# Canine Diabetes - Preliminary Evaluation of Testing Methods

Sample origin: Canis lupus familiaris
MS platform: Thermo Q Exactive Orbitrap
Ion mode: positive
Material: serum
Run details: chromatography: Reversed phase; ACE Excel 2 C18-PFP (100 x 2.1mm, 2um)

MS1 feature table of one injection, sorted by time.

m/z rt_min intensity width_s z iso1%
229.1218 11.39 8.8e5 3 - -
163.0932 11.39 1.3e5 5 - -
273.2529 11.40 2.7e5 18 - -
259.2373 11.40 2.5e5 15 1 21
181.1219 11.40 1.3e5 5 - -
164.0600 11.41 7.1e5 4 2 17
151.5326 11.41 2.8e5 4 2 21
149.0594 11.41 2.7e5 4 - -
152.5328 11.41 2.4e5 4 - -
149.0232 11.41 2.4e5 3 - -
145.5300 11.41 2.0e5 4 - -
223.0960 11.41 1.5e5 5 - -
493.3527 11.41 1.4e5 12 2 55
144.5633 11.41 1.3e5 3 - -
350.0902 11.41 1.3e5 3 - -
404.1106 11.41 1.2e5 3 - -
91.0539 11.41 9.1e4 2 - -
154.0335 11.42 6.2e5 3 - -
186.0546 11.42 5.0e5 3 - -
173.0461 11.42 3.9e5 4 - -
376.2010 11.42 2.8e5 4 - -
310.1017 11.42 2.8e5 4 - -
103.0540 11.42 2.4e5 4 - -
172.0456 11.42 2.1e5 4 - -
171.1376 11.42 2.1e5 8 - -
386.1379 11.42 2.0e5 4 - -
249.5621 11.42 2.0e5 2 - -
345.1110 11.42 2.0e5 4 - -
144.0483 11.42 1.7e5 4 - -
190.0856 11.42 1.7e5 3 - -
156.0709 11.42 1.4e5 3 - -
118.0649 11.42 1.3e5 5 - -
123.0333 11.42 1.3e5 2 - -
289.0484 11.42 1.2e5 3 - -
153.5307 11.42 1.1e5 3 - -
98.0963 11.42 9.9e4 4 - -
107.0490 11.42 9.7e4 3 - -
471.8412 11.42 9.5e4 11 - -
361.0837 11.42 8.5e4 2 - -
77.0382 11.42 8.1e4 4 - -
84.0637 11.44 7.6e5 7 - -
301.0746 11.44 3.5e5 4 - -
146.0598 11.44 2.2e5 5 - -
602.4476 11.44 2.0e5 10 1 28
674.5048 11.44 1.1e5 5 1 44
327.1306 11.45 1.1e6 3 - -
163.0520 11.45 1.0e6 3 2 18
130.0649 11.45 8.9e5 3 - -
231.0758 11.45 6.5e5 3 - -
172.0383 11.45 5.0e5 3 - -
171.0379 11.45 3.8e5 3 2 15
328.0595 11.45 2.9e5 3 - -
147.0676 11.45 1.8e5 3 - -
183.5654 11.45 1.7e5 3 - -
132.0805 11.45 1.7e5 3 - -
173.0363 11.45 1.5e5 3 - -
151.5252 11.45 1.5e5 3 - -
304.1407 11.45 1.3e5 3 - -
84.0576 11.45 1.3e5 7 - -
191.5512 11.45 9.7e4 3 - -
144.0806 11.45 8.3e4 4 - -
424.3261 11.46 2.9e5 5 1 22
407.2994 11.46 8.4e4 5 - -
172.1692 11.48 4.2e5 3 - -
429.2811 11.48 1.1e5 5 - -
449.3264 11.49 2.5e5 10 - -
471.3394 11.49 1.6e5 13 1 19
343.2948 11.50 3.0e5 3 1 16
558.4208 11.50 2.5e5 10 1 29
251.1268 11.50 1.4e5 3 - -
165.0906 11.52 1.0e6 3 - -
200.0827 11.52 6.3e5 3 - -
151.0751 11.52 2.9e5 6 - -
278.1504 11.52 1.2e5 3 - -
156.0417 11.52 8.9e4 54 - -
91.5044 11.53 4.5e5 14 - -
427.3130 11.53 2.6e5 11 2 49
449.8281 11.53 1.2e5 12 - -
89.5066 11.54 8.2e5 19 - -
169.1583 11.54 2.9e5 10 1 11
102.0627 11.54 1.6e5 10 - -
197.1530 11.54 1.1e5 6 - -
418.7997 11.54 9.8e4 11 2 49
440.8128 11.54 8.5e4 10 - -
514.3943 11.56 2.9e5 9 1 28
396.7865 11.56 9.6e4 12 2 49
588.4131 11.56 8.3e4 12 2 83
102.0070 11.57 2.3e5 15 - -
83.5168 11.57 1.3e5 17 - -
392.2268 11.57 8.7e4 3 - -
127.1115 11.57 8.2e4 26 - -
718.4511 11.59 1.5e5 4 - -
145.1220 11.60 1.0e6 3 - -
73.0647 11.60 7.5e5 3 - -
311.2184 11.60 2.2e5 4 - -
405.3003 11.60 1.9e5 12 2 47
544.3861 11.60 1.9e5 11 - -
184.6086 11.60 1.6e5 3 - -
566.3998 11.60 1.5e5 10 2 56
137.1322 11.60 1.0e5 5 - -
792.5662 11.60 9.3e4 12 1 41
182.1172 11.62 4.3e5 3 - -
89.0081 11.62 2.6e5 18 - -
295.2259 11.63 9.8e5 4 1 19
169.1219 11.63 1.9e5 5 - -
205.6138 11.64 1.1e6 5 2 21
89.5066 11.64 8.2e5 5 - -
313.2364 11.64 7.8e5 5 1 18
226.1269 11.64 2.6e5 4 2 18
348.2734 11.64 1.8e5 5 - -
316.2473 11.64 1.6e5 3 - -
748.5411 11.64 1.6e5 11 1 40
213.5999 11.64 1.2e5 3 - -
214.6002 11.64 1.1e5 3 - -
255.1584 11.64 1.1e5 4 - -
522.3739 11.66 2.8e5 11 2 53
225.1479 11.66 1.8e5 4 - -
544.8879 11.66 1.0e5 11 2 45
513.8603 11.66 9.9e4 10 2 54
185.1154 11.66 9.4e4 11 - -
348.2007 11.67 5.2e5 3 1 20
353.1562 11.67 3.0e5 3 - -
470.3676 11.67 3.0e5 9 1 24
113.0593 11.67 1.7e5 4 - -
500.3601 11.68 3.2e5 10 2 56
540.3648 11.68 2.4e5 6 1 40
104.1067 11.68 1.6e5 6 - -
704.5151 11.70 2.2e5 10 1 31
491.8469 11.70 1.3e5 11 1 22
73.5316 11.72 1.2e5 72 - -
639.9481 11.72 9.8e4 10 - -
89.5066 11.74 8.1e5 4 - -
469.8339 11.74 1.6e5 10 2 53
617.4301 11.74 1.6e5 9 2 71
83.5168 11.74 1.3e5 6 - -
480.8250 11.74 1.1e5 10 2 52
111.0506 11.74 9.1e4 11 - -
478.3472 11.75 4.1e5 10 2 58
660.4884 11.75 2.6e5 11 1 24
319.1895 11.75 8.6e4 3 - -
502.8383 11.75 8.3e4 12 - -
639.4465 11.76 1.1e5 10 1 32
213.1480 11.78 1.3e5 4 - -
79.0178 11.78 1.3e5 51 - -
458.8119 11.78 1.3e5 10 2 49
89.5066 11.79 8.8e5 3 - -
304.1745 11.79 5.8e5 4 - -
113.0594 11.79 4.5e5 3 - -
447.8205 11.79 1.8e5 11 2 48
456.3341 11.82 4.9e5 10 2 44
434.8227 11.82 2.5e5 12 2 29
595.4204 11.82 2.1e5 9 2 54
426.3414 11.82 1.9e5 7 1 24
573.9093 11.82 1.6e5 12 2 42
436.7987 11.82 1.5e5 11 2 51
616.4626 11.83 3.0e5 10 1 26
425.8076 11.83 1.9e5 10 2 49
185.1531 11.83 1.1e5 4 - -
70.0125 11.84 4.0e5 21 - -
542.8809 11.84 1.6e5 11 2 64
417.2939 11.84 1.1e5 10 2 40
434.3210 11.86 5.3e5 11 - -
573.4061 11.86 2.9e5 11 - -
551.8961 11.86 2.0e5 12 2 40
209.1531 11.86 1.7e5 4 - -
850.6082 11.86 1.1e5 11 - -
564.8937 11.86 1.1e5 11 2 60
690.4797 11.86 9.4e4 12 1 36
712.4933 11.86 8.1e4 10 2 57
214.0891 11.89 2.4e5 3 - -
188.0614 11.89 1.4e5 3 - -
83.5168 11.89 1.2e5 55 - -
482.3680 11.90 4.0e5 6 1 26
551.3943 11.90 3.8e5 11 - -
209.1167 11.90 3.8e5 3 - -
806.5826 11.90 1.7e5 12 1 45
414.7853 11.90 1.2e5 13 2 58
465.3410 11.90 9.4e4 6 - -
690.9827 11.90 8.9e4 10 - -
412.3077 11.91 4.0e5 9 2 42
282.2056 11.91 2.4e5 3 - -
403.7946 11.91 1.6e5 10 2 50
668.4679 11.91 1.4e5 10 2 74
553.8721 11.91 8.4e4 12 - -
529.3813 11.93 4.7e5 10 2 55
572.4360 11.93 3.1e5 9 - -
111.0511 11.93 1.1e5 25 - -
177.1270 11.93 8.6e4 3 - -
646.4544 11.94 2.1e5 10 2 56
520.8679 11.94 1.7e5 12 2 53
531.8592 11.94 1.5e5 9 2 57
264.1926 11.94 1.0e5 15 - -
529.7050 11.94 8.4e4 12 3 85
395.2813 11.94 8.2e4 10 2 41
102.0644 11.96 9.9e4 7 - -
242.2108 11.96 8.8e4 14 - -
507.3683 11.97 5.1e5 12 2 55
169.1583 11.97 2.2e5 4 - -
181.1220 11.97 2.0e5 3 - -
509.8461 11.97 1.5e5 11 1 20
